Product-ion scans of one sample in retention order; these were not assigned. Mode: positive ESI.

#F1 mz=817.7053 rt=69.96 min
idx;mass/charge;rel. int.
1;183.9871;999
2;184.9841;245
3;186.0745;75
4;799.7623;300

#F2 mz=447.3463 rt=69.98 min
idx;mass/charge;rel. int.
1;85.0575;205
2;99.0412;164
3;141.0504;703
4;148.9525;63
5;289.1116;999
6;307.2123;299
7;431.1587;31

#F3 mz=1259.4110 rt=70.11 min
idx;mass/charge;rel. int.
1;554.6865;165
2;626.7514;131
3;632.6569;257
4;639.8731;159
5;651.6599;186
6;654.7621;291
7;655.6774;148
8;658.8411;150
9;668.6158;133
10;686.9825;178
11;689.5649;228
12;707.5448;308
13;708.2333;224
14;839.2151;150
15;1091.3140;211
16;1199.5421;190
17;1201.0544;157
18;1215.9248;290
19;1223.5244;180
20;1241.3796;999
21;1242.2168;556
22;1243.3556;189

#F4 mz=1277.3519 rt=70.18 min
idx;mass/charge;rel. int.
1;281.0496;341
2;282.0221;147
3;285.0916;64
4;299.0324;83
5;325.0226;96
6;327.0593;89
7;341.0894;296
8;342.1688;117
9;355.0833;999
10;356.1120;389
11;359.2367;103
12;369.1621;75
13;415.1520;110
14;416.1584;87
15;429.1504;829
16;430.1567;437
17;503.1462;407
18;504.1946;402
19;577.1229;75
20;1259.3926;134
21;1260.2819;237
22;1277.3467;196

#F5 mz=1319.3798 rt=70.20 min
idx;mass/charge;rel. int.
1;619.7140;101
2;682.4458;164
3;689.6880;112
4;694.9368;170
5;696.2760;129
6;709.8091;97
7;710.8370;110
8;712.6098;89
9;713.8201;211
10;742.9188;141
11;745.6487;91
12;944.9617;147
13;1021.0233;130
14;1160.0460;135
15;1164.4572;103
16;1219.3868;93
17;1241.8838;153
18;1259.3881;170
19;1269.0662;89
20;1278.4070;89
21;1283.4243;337
22;1301.5065;999

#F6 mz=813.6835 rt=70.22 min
idx;mass/charge;rel. int.
1;183.9856;999
2;557.6144;51
3;559.6140;40
4;571.5200;50
5;585.5914;39
6;753.7379;97
7;754.7537;60
8;794.9679;37
9;795.8629;305

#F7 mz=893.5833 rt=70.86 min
idx;mass/charge;rel. int.
1;183.9394;48
2;339.9512;107
3;347.3305;37
4;501.5625;864
5;518.5723;45
6;519.5688;999
7;808.7480;110
8;833.7878;31
9;835.7919;47
10;875.0392;60
11;875.8760;95
12;876.7217;119

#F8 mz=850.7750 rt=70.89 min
idx;mass/charge;rel. int.
1;184.0435;56
2;524.6234;32
3;525.6407;33
4;548.6579;34
5;549.6524;246
6;550.6564;647
7;551.6392;741
8;552.6718;237
9;553.6570;249
10;575.6594;140
11;576.6746;548
12;577.6806;833
13;578.6735;807
14;579.6622;999
15;604.7689;64
16;605.7119;108
17;791.7094;50
18;815.9584;41
19;833.1081;46
20;833.9412;273

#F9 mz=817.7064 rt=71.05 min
idx;mass/charge;rel. int.
1;183.9877;999
2;184.9872;236
3;185.9913;73
4;560.6504;31
5;799.7761;299

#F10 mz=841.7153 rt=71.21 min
idx;mass/charge;rel. int.
1;183.9823;999
2;557.5587;33
3;559.6173;88
4;563.5697;44
5;571.4966;92
6;573.5742;147
7;585.5349;338
8;587.6044;90
9;599.5789;104
10;613.6531;57
11;781.8114;51
12;782.7175;128
13;823.8468;468

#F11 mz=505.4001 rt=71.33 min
idx;mass/charge;rel. int.
1;195.0779;32
2;239.1408;48
3;245.2968;39
4;283.2697;83
5;289.3007;40
6;317.7858;34
7;365.3642;39
8;389.3554;36
9;414.2320;42
10;419.3519;32
11;423.9460;47
12;427.4978;43
13;431.2570;32
14;443.6887;46
15;445.3648;74
16;446.2465;39
17;447.3729;225
18;469.6573;57
19;470.4960;45
20;487.5179;999
21;488.5049;137
22;496.6021;59

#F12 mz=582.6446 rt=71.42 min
idx;mass/charge;rel. int.
1;563.9007;329
2;564.9090;19
3;582.6527;999

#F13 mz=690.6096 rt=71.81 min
idx;mass/charge;rel. int.
1;102.0438;35
2;123.1174;37
3;159.1612;38
4;164.0639;36
5;184.0738;125
6;199.8903;42
7;215.9002;36
8;221.9446;35
9;284.2943;61
10;312.3257;529
11;340.3571;999
12;368.3903;97
13;446.7521;36
14;506.5849;38
15;565.1138;37
16;625.7637;32
17;686.1214;40
18;690.6111;74

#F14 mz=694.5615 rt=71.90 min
idx;mass/charge;rel. int.
1;325.1809;999
2;326.2163;537
3;327.2875;38
4;634.4993;44
5;636.6602;36
6;675.9821;64
7;676.8021;255
8;677.7291;799
9;686.6106;31

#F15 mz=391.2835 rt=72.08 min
idx;mass/charge;rel. int.
1;71.0554;124
2;113.0887;282
3;148.9864;999
4;167.0143;203
5;261.0573;140
6;279.1845;989
7;373.3755;51

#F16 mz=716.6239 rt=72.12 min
idx;mass/charge;rel. int.
1;369.4169;409
2;370.4249;999
3;371.3975;510
4;575.6572;64
5;656.8464;65
6;658.6420;62
7;697.9906;66
8;698.8179;217
9;699.7094;411

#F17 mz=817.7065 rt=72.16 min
idx;mass/charge;rel. int.
1;184.0230;999
2;185.0075;239
3;186.0885;74
4;581.6387;42
5;799.8087;331

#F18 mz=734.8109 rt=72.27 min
idx;mass/charge;rel. int.
1;184.0129;135
2;716.9813;192
3;717.8766;999

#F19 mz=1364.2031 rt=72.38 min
idx;mass/charge;rel. int.
1;681.6479;83
2;707.5792;89
3;736.7778;228
4;737.9127;197
5;753.9659;163
6;761.8174;94
7;1069.8873;94
8;1089.1367;97
9;1105.3690;79
10;1124.6313;77
11;1149.0747;98
12;1150.3485;161
13;1232.4231;83
14;1279.4056;97
15;1301.4192;94
16;1302.6260;108
17;1304.1333;248
18;1316.4877;97
19;1320.4364;278
20;1327.5343;123
21;1346.1322;999
22;1347.1688;273

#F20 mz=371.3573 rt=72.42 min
idx;mass/charge;rel. int.
1;135.0224;285
2;136.0774;338
3;147.0280;377
4;148.1432;330
5;161.0535;313
6;162.1092;483
7;190.1245;494
8;204.1024;569
9;216.1372;407
10;230.1335;379
11;234.2162;536
12;235.1754;351
13;243.2859;312
14;244.2070;999
15;245.2090;635
16;258.2320;509
17;259.1774;621
18;260.2282;544
19;261.2306;474
20;274.2560;425
21;288.2799;523
22;289.2758;495

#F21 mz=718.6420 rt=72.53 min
idx;mass/charge;rel. int.
1;95.0850;41
2;97.1012;31
3;109.1015;58
4;184.0732;982
5;340.3573;999
6;577.5226;53

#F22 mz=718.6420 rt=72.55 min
idx;mass/charge;rel. int.
1;184.0442;112
2;340.3884;649
3;351.3380;110
4;369.3765;456
5;370.3842;999
6;371.3463;582
7;577.6837;250
8;658.7725;31
9;700.8089;143
10;701.7491;300

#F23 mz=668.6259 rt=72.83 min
idx;mass/charge;rel. int.
1;319.2817;33
2;369.4287;396
3;370.4126;999
4;371.4422;807
5;419.0872;31
6;507.6678;33
7;521.9831;36
8;539.4194;44
9;551.1356;36
10;573.6047;31
11;577.8873;40
12;581.4034;32
13;610.7449;82
14;633.0307;34
15;650.8204;268
16;651.7780;159

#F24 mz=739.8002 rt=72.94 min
idx;mass/charge;rel. int.
1;132.1383;110
2;296.3311;100
3;352.3936;104
4;590.6592;75
5;608.6699;999

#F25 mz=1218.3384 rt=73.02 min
idx;mass/charge;rel. int.
1;608.8668;534
2;609.7963;999
3;610.7481;422

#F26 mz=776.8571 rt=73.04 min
idx;mass/charge;rel. int.
1;758.6793;91
2;759.8615;999

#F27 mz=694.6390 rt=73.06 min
idx;mass/charge;rel. int.
1;309.2703;36
2;311.3867;71
3;369.4377;390
4;370.4196;999
5;371.3875;545
6;485.3973;68
7;516.7880;32
8;534.6974;32
9;556.0541;41
10;576.7710;63
11;579.8060;33
12;597.6909;65
13;607.6807;62
14;618.6797;33
15;633.5735;32
16;634.6838;69
17;636.5414;60
18;641.9776;33
19;658.5561;63
20;676.9116;376
21;677.8566;663
22;685.9183;68

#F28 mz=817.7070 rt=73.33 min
idx;mass/charge;rel. int.
1;183.9933;999
2;184.9749;228
3;186.0676;84
4;799.7668;324
5;800.8959;39

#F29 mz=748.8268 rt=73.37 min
idx;mass/charge;rel. int.
1;183.9708;999
2;364.3485;90
3;381.3466;165
4;730.7726;116
5;731.7991;225

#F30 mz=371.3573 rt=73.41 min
idx;mass/charge;rel. int.
1;135.0466;318
2;148.1052;317
3;161.1001;293
4;162.1254;333
5;190.1230;367
6;203.2224;342
7;204.1927;417
8;215.1560;265
9;216.2114;540
10;217.1721;264
11;230.1862;337
12;234.2486;317
13;243.2534;469
14;244.2404;999
15;245.2300;418
16;258.2611;600
17;259.2472;495
18;260.2396;661
19;261.2536;313
20;274.2720;537
21;288.2868;617
22;289.3061;328

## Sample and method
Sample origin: Homo sapiens
Instrument: LTQ Orbitrap Velos
Sample: material: primary lung fibroblasts; method: lipidomics LC-MS/MS, positive mode, HSS T3, LTQ Orbitrap Velos; treatment: mock infection (no virus); time: 24 h
Dataset: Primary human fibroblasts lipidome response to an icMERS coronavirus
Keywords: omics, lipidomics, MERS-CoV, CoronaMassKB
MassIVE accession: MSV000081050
